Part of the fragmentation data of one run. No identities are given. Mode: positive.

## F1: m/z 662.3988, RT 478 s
over 50%: 337.1012 | 20 to 50%: 348.2835 | 5 to 20%: 338.1053, 349.2884

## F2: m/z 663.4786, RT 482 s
over 50%: 663.4775 | 20 to 50%: 337.1028 | 5 to 20%: 338.1115, 348.2884, 349.2335, 349.2523, 607.3746 | up to 5%: 157.1204, 220.9403, 237.1465, 241.1538, 319.2146, 337.2431, 357.1804, 365.1367, 389.2448, 471.3422, 661.4142

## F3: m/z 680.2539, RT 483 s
over 50%: 365.1338 | 20 to 50%: 337.1032, 366.1376 | 5 to 20%: 338.1087, 367.1392

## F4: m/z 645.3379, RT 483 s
over 50%: 337.1022 | 20 to 50%: 331.2230, 335.2501 | 5 to 20%: 332.2277, 338.1043 | up to 5%: 336.2582

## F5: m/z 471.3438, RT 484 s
over 50%: 471.3468 | 5 to 20%: 110.1333, 120.0814, 151.0806, 163.0699, 191.0977, 208.0672, 243.1274, 253.1614, 271.0207, 274.1951, 285.1823, 321.2662, 336.1637, 337.2041, 341.3109, 426.2788, 455.3079

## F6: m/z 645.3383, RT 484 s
over 50%: 337.1018 | 20 to 50%: 331.2223, 335.2518 | 5 to 20%: 149.0552, 332.2239, 333.2739, 338.1069

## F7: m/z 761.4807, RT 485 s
over 50%: 761.4785 | 20 to 50%: 445.2295 | 5 to 20%: 109.0943, 125.0965, 151.0720, 175.1382, 184.0715, 189.1619, 263.2369, 303.1942, 330.3167, 335.2530, 337.1002, 365.1306, 447.3373, 448.2191, 469.0579, 759.5063

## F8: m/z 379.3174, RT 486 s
over 50%: 123.0410 | 5 to 20%: 124.0382, 142.0730, 149.0359, 157.1022, 160.0512, 173.1301, 187.1455, 203.0878, 221.1468, 240.1571, 241.1284, 269.1190, 319.1924, 347.2504, 351.2929, 353.1865, 359.1877

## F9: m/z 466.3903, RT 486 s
over 50%: 151.0724 | 5 to 20%: 95.0693, 97.0971, 105.0660, 109.0587, 109.0988, 152.0722, 169.0846, 189.0922, 191.1031, 225.0596, 257.2018, 259.0802, 261.0983, 283.9562, 321.2768, 376.2207, 451.2137

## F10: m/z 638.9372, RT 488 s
over 50%: 331.2196 | 20 to 50%: 337.0971 | 5 to 20%: 117.0876, 131.0655, 149.0594, 159.1353, 175.1260, 233.1732, 273.1661, 279.1688, 309.2485, 323.1808, 332.2278, 361.2668, 389.2470, 505.3431, 532.9883, 541.4283

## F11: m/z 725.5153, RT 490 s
over 50%: 725.5165 | 5 to 20%: 117.0881, 149.0605, 150.1288, 169.0261, 195.1184, 216.9176, 233.1347, 255.1575, 331.2206, 337.0997, 351.2066, 363.2355, 381.1047, 391.8830, 566.3470, 635.3452, 721.4877

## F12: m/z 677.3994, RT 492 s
over 50%: 365.1335 | 20 to 50%: 337.1022 | 5 to 20%: 366.1378

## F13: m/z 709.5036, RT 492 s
over 50%: 365.1343 | 20 to 50%: 366.1357 | 5 to 20%: 117.0868, 157.1189, 215.1584, 233.1728, 279.2320, 297.2387, 337.1003, 357.2703, 358.2745, 367.1396, 393.2145, 397.2277, 398.2322, 707.4727 | up to 5%: 159.1355, 175.1286

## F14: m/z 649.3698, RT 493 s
over 50%: 337.1018 | 20 to 50%: 335.2530 | 5 to 20%: 338.1051

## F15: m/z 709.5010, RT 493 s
over 50%: 365.1334 | 20 to 50%: 366.1395 | 5 to 20%: 175.1281, 186.1181, 205.1078, 233.1707, 297.2429, 315.2528, 337.1011, 357.2840, 367.1429, 397.2269, 707.4698 | up to 5%: 209.1535, 295.2636, 339.1990

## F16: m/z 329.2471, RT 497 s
over 50%: 105.0286, 149.0559 | 5 to 20%: 95.0821, 103.0503, 107.0809, 117.0672, 147.1127 | up to 5%: 105.0656, 106.0647, 108.0851, 169.0972, 189.1559

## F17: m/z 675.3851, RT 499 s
over 50%: 365.1341 | 20 to 50%: 337.1018 | 5 to 20%: 333.2390, 338.1071, 366.1415 | up to 5%: 163.0736

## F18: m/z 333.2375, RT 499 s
over 50%: 105.0292, 149.0568 | 5 to 20%: 105.0532, 106.0329, 150.0605

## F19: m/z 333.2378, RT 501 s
over 50%: 105.0288, 149.0569 | 5 to 20%: 106.0316, 150.0594

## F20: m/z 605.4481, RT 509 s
over 50%: 325.2094 | 5 to 20%: 323.2223, 326.2118, 337.1009, 365.1241, 603.4136 | up to 5%: 173.1327, 192.0630, 295.1548, 327.2094, 339.2468, 340.2413, 439.2609

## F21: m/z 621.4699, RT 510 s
over 50%: 621.4694 | 20 to 50%: 337.2320 | 5 to 20%: 307.2220, 337.1048, 338.2381 | up to 5%: 77.0367, 338.1026, 619.4402

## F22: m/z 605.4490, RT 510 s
over 50%: 325.2057 | 5 to 20%: 99.0732, 110.0599, 198.9873, 210.0961, 226.1197, 293.0979, 294.0116, 311.1270, 321.2292, 325.3226, 326.2110, 337.1070, 341.1884, 530.3433, 588.4603, 603.4167, 603.4633

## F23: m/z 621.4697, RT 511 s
over 50%: 621.4705 | 20 to 50%: 337.2336 | 5 to 20%: 307.2232, 338.2364

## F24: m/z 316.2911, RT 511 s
over 50%: 105.0289, 149.0570 | 20 to 50%: 95.0804, 107.0813, 121.0973 | 5 to 20%: 79.0491, 91.0508, 93.0660, 108.0881, 109.0978, 111.0742, 135.1119, 139.1089, 149.0918, 149.1281, 150.0577, 163.1477, 247.2377

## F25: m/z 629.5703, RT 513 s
over 50%: 247.2399, 265.2496, 297.2766 | 20 to 50%: 298.2790 | 5 to 20%: 95.0825, 109.0965, 111.0772, 111.1128, 121.0961, 135.1123, 139.1090, 149.1280, 163.1455, 167.1405, 177.1629, 191.1770, 248.2431, 266.2541

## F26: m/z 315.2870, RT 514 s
over 50%: 105.0298, 149.0573 | 5 to 20%: 93.0643, 97.0599, 97.0845, 98.1005, 109.0959, 121.0999, 123.1124, 127.1064, 135.1071, 147.1126, 148.0814, 150.0597, 195.1785, 247.2391 | up to 5%: 87.0768, 203.0881

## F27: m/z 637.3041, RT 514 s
over 50%: 581.2408 | 20 to 50%: 337.0209, 393.0851, 525.1785, 582.2445 | 5 to 20%: 394.0876, 469.1188, 526.1844, 637.3041 | up to 5%: 295.1058, 583.2446

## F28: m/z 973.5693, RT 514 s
over 50%: 337.1027 | 20 to 50%: 337.2705, 338.1046, 659.2846, 660.2883 | up to 5%: 638.3062

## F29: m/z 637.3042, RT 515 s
over 50%: 581.2405 | 20 to 50%: 337.0199, 393.0839, 525.1804, 582.2437, 637.3051 | 5 to 20%: 89.0593, 117.0874, 133.0836, 147.1138, 175.1310, 295.1025, 337.1053, 365.1440, 447.2847, 495.2469, 526.1985, 634.4584

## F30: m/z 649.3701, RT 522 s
over 50%: 335.2537, 337.1024 | 5 to 20%: 336.2566, 338.1054

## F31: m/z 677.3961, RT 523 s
over 50%: 335.2531, 337.1022, 365.1333 | 20 to 50%: 363.2490 | 5 to 20%: 336.2546, 338.1065, 364.2509, 366.1370

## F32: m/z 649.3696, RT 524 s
over 50%: 337.1022 | 5 to 20%: 335.2523, 338.1063

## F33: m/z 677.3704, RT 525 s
over 50%: 337.1027, 365.1342 | 5 to 20%: 335.2529, 338.1061, 363.2483, 366.1367

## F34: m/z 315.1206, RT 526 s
over 50%: 105.0284, 149.0557 | 5 to 20%: 77.0342, 81.0638, 150.0589 | up to 5%: 133.1024

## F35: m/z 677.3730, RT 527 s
over 50%: 337.1021, 365.1338 | 5 to 20%: 338.1068, 366.1380

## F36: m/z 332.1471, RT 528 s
over 50%: 105.0284, 149.0556 | 5 to 20%: 150.0596 | up to 5%: 106.0345

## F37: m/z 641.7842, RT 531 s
over 50%: 175.1284, 279.2278 | 20 to 50%: 133.0822, 137.1289, 233.1740, 293.2515, 297.2408, 311.2588, 337.0964, 365.1316, 389.2424 | 5 to 20%: 117.0894, 149.0569, 261.2121, 262.2198, 291.2102, 298.2423, 315.2474

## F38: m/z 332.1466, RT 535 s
over 50%: 105.0290, 149.0560 | 5 to 20%: 150.0602 | up to 5%: 77.0328

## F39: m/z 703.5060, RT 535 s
over 50%: 365.1336 | 20 to 50%: 175.1297 | 5 to 20%: 99.0691, 115.0736, 117.0888, 157.1211, 163.0720, 195.1423, 222.8800, 233.1749, 291.2105, 337.1002, 366.1327, 421.2578, 563.3809, 597.3289, 699.9988, 700.4832

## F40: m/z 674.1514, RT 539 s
over 50%: 117.0893, 163.0679, 337.1018, 365.1352 | 20 to 50%: 133.0820, 157.1204, 159.1340, 175.1272, 233.1744, 291.2160, 343.1466, 564.3834 | 5 to 20%: 108.0820, 118.0881, 211.1135, 349.2496, 355.2595, 671.4488

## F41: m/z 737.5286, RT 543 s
over 50%: 117.0855, 175.1298 | 20 to 50%: 115.0695, 233.1738, 291.2152 | 5 to 20%: 87.0390, 101.0936, 133.0875, 157.1201, 176.1352, 177.1039, 254.1424, 309.2176, 338.1118, 371.2146, 407.2953, 434.2834, 562.3653

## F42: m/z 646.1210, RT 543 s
over 50%: 233.1707, 337.1013 | 20 to 50%: 117.0863, 149.0549, 157.1213, 175.1299 | 5 to 20%: 115.0724, 216.1328, 280.2280, 291.2139, 365.1339, 367.2547, 377.2143, 389.2442, 428.2995, 435.2607, 447.2872, 629.9028

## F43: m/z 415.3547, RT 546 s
over 50%: 151.0715 | 5 to 20%: 123.0754, 152.0759, 176.0822, 177.0880, 191.1034, 192.1087 | up to 5%: 190.0980

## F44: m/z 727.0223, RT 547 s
over 50%: 117.0872, 175.1292, 233.1703, 244.1646, 563.3742 | 20 to 50%: 159.1337, 186.1209, 215.1395, 273.1910, 291.2125, 331.2209, 349.2574, 365.1355, 389.2508, 447.2844, 505.3279, 506.3453, 621.4304

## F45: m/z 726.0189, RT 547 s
over 50%: 117.0867, 157.1181, 175.1294, 233.1721, 365.1303 | 20 to 50%: 115.0702, 186.1224, 244.1614, 291.2129, 337.1017, 349.2571, 389.2485, 447.2905, 505.3327, 563.3735, 679.4576 | 5 to 20%: 331.2169, 465.3319

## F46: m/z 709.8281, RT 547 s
over 50%: 365.1343 | 20 to 50%: 366.1388 | 5 to 20%: 115.0705, 117.0874, 157.1176, 175.1293, 177.1145, 281.2447, 337.1079, 357.2796, 400.2630, 706.4735 | up to 5%: 99.0771, 291.2171, 355.2650, 359.2454, 415.2486, 567.3700

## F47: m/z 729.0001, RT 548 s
over 50%: 365.1361, 728.9995 | 20 to 50%: 117.0870, 175.1299, 215.1395, 233.1722, 244.1645, 389.2522, 447.2827, 505.3377, 621.4107, 726.0221 | 5 to 20%: 115.0698, 157.1170, 273.1854, 302.2014, 366.1335, 563.3733

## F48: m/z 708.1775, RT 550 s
over 50%: 365.1343 | 20 to 50%: 366.1383 | 5 to 20%: 115.0713, 117.0874, 157.1161, 175.1286, 233.1705, 337.0976 | up to 5%: 291.2162

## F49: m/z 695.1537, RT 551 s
over 50%: 117.0888, 175.1292, 233.1719, 337.1024 | 20 to 50%: 89.0544, 99.0756, 118.0892, 133.0805, 177.1121, 253.1597, 263.1821, 291.2168, 327.1983, 419.2555, 681.4451, 693.4872 | 5 to 20%: 115.0711, 692.4795

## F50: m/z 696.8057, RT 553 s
over 50%: 175.1287, 337.1035 | 20 to 50%: 117.0870 | 5 to 20%: 87.0397, 157.1211, 177.1098, 197.1103, 230.1478, 233.1739, 288.1859, 291.2090, 316.8625, 327.2011, 381.1094, 419.2619, 437.2433, 447.2990, 563.3792

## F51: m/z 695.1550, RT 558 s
over 50%: 117.0868, 175.1283 | 20 to 50%: 157.1206, 177.1099, 233.1717, 309.1938, 337.0988 | 5 to 20%: 115.0708, 133.0816, 136.0945, 207.1368, 291.2152, 302.2051, 407.3160, 447.2852, 459.2880, 477.2972, 563.3713

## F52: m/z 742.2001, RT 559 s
over 50%: 117.0873, 175.1301, 233.1720 | 20 to 50%: 115.0713, 157.1242, 291.2122, 337.1057 | 5 to 20%: 81.0664, 99.0752, 134.1123, 158.1158, 197.1112, 251.1845, 327.1986, 349.2579, 407.2982, 429.2755, 740.5165

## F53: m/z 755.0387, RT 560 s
over 50%: 117.0875, 175.1300, 233.1714 | 20 to 50%: 115.0755, 157.1179, 186.1211, 291.2160, 447.2917, 505.3362, 563.3694, 621.4221 | 5 to 20%: 234.1734, 244.1615, 349.2485, 389.2498, 407.2976, 622.4168, 755.0419

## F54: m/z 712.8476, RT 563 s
over 50%: 175.1296, 233.1735 | 20 to 50%: 117.0874, 157.1206, 234.1746, 291.2107, 407.2995, 535.3372 | 5 to 20%: 133.0791, 151.0949, 309.2389, 337.1149, 338.1052, 432.2650, 443.2891, 514.3796, 532.3710, 575.3766

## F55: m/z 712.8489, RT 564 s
over 50%: 117.0865, 175.1294, 233.1711 | 20 to 50%: 99.0742, 115.0733, 283.1696, 291.2153, 391.2308 | 5 to 20%: 89.0552, 157.1158, 158.1256, 176.1445, 177.1064, 367.2191, 409.2945, 444.3105, 620.4089, 650.4257

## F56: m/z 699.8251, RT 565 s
over 50%: 117.0865, 175.1301 | 20 to 50%: 101.0921, 133.0822, 157.1189, 233.1723, 337.0999 | 5 to 20%: 89.0554, 99.0782, 177.1110, 215.1709, 235.1525, 239.1458, 269.8511, 292.2215, 405.2386, 407.3004, 698.1148

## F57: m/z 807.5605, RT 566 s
over 50%: 175.1301, 233.1724 | 20 to 50%: 117.0863, 157.1210, 291.2198, 365.1370 | 5 to 20%: 101.0912, 115.0701, 133.0828, 159.1389, 209.1369, 215.1682, 234.1742, 337.1093, 349.2571, 389.2449, 415.2556, 468.3647

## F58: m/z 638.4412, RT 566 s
over 50%: 117.0882, 175.1331, 233.1751 | 20 to 50%: 87.0393, 89.0546, 115.0702, 291.2144, 363.1898, 365.1338, 377.2147, 389.2592, 621.4181 | 5 to 20%: 175.0928, 273.1842, 391.2365, 448.2935, 505.3211, 595.3647

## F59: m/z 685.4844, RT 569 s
over 50%: 117.0866, 175.1288, 233.1722 | 20 to 50%: 115.0700, 157.1208, 291.2110 | 5 to 20%: 133.0813, 191.1314, 235.1544, 257.1957, 272.1768, 366.1318, 367.1376, 368.1376, 371.3024, 448.2892, 505.3300, 679.4585

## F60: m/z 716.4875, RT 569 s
over 50%: 115.0713, 117.0867, 175.1294, 233.1717 | 20 to 50%: 133.0816, 157.1208, 177.1123, 215.1430, 291.2148, 337.0988, 433.2784, 447.2920 | 5 to 20%: 118.0908, 176.1333, 234.1737, 429.2755, 491.3136, 563.3770

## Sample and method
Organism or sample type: Mus musculus
Mass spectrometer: maXis
Material: feces
Strain: C57BL/6NHsd
Study: Letrozole Treated Mice Fecal Metabolome
